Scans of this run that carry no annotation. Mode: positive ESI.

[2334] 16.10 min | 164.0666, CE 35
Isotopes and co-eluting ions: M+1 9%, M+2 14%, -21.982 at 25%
- Very strong, > 50 %: 53.9329, 75.5176, 81.0874, 100.0250, 151.6473

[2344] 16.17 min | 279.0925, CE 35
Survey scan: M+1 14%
- Very strong, > 50 %: 279.0933
- Strong, 15–50 %: 219.0570
- Medium, 4–15 %: 201.0462, 244.7814

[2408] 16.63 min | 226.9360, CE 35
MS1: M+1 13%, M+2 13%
- Very strong, > 50 %: 128.9537
- Strong, 15–50 %: 186.9118
- Medium, 4–15 %: 204.9232
- Weak, ≤ 4 %: 108.6253, 134.2310, 172.3299

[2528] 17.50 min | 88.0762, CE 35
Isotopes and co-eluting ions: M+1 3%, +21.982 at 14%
- Very strong, > 50 %: 88.0763
- Strong, 15–50 %: 70.0659

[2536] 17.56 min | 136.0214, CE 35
- Very strong, > 50 %: 136.0217
- Medium, 4–15 %: 91.0548
- Weak, ≤ 4 %: 59.0927, 108.7702

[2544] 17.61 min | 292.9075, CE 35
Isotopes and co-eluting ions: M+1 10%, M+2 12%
- Very strong, > 50 %: 128.9537
- Medium, 4–15 %: 52.7634, 55.8485, 56.0951, 59.4507, 64.2353, 70.2680, 71.2367, 74.7637, 82.2376, 91.2193, 102.2402, 119.9823, 139.7035, 147.4833, 194.6012, 226.9376

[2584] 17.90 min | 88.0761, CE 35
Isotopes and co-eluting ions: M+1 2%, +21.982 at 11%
- Very strong, > 50 %: 88.0762
- Strong, 15–50 %: 70.0657

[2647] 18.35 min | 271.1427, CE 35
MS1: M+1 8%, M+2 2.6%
- Very strong, > 50 %: 212.0951
- Medium, 4–15 %: 60.0565

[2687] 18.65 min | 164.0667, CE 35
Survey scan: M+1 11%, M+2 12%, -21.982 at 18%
- Very strong, > 50 %: 100.0249, 118.0350
- Strong, 15–50 %: 82.0145, 140.1511

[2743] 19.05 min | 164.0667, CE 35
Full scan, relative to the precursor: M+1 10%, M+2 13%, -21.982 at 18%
- Very strong, > 50 %: 56.4484, 56.6090, 58.0438, 60.8377, 65.1750, 73.3397, 109.9213, 121.7911

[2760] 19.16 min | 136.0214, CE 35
- Very strong, > 50 %: 136.0215
- Medium, 4–15 %: 91.0547
- Weak, ≤ 4 %: 59.9091

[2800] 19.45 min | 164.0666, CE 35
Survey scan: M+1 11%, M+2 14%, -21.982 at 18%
- Very strong, > 50 %: 82.0878, 100.0250, 104.2992, 118.0358
- Strong, 15–50 %: 55.2608, 59.4960, 74.5472

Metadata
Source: Homo sapiens
Acquired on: Thermo Q Exactive Orbitrap
Sample: material: primary NK cells from blood; treatment: IL-2 and IL-15 stimulation; time: day 3
Title: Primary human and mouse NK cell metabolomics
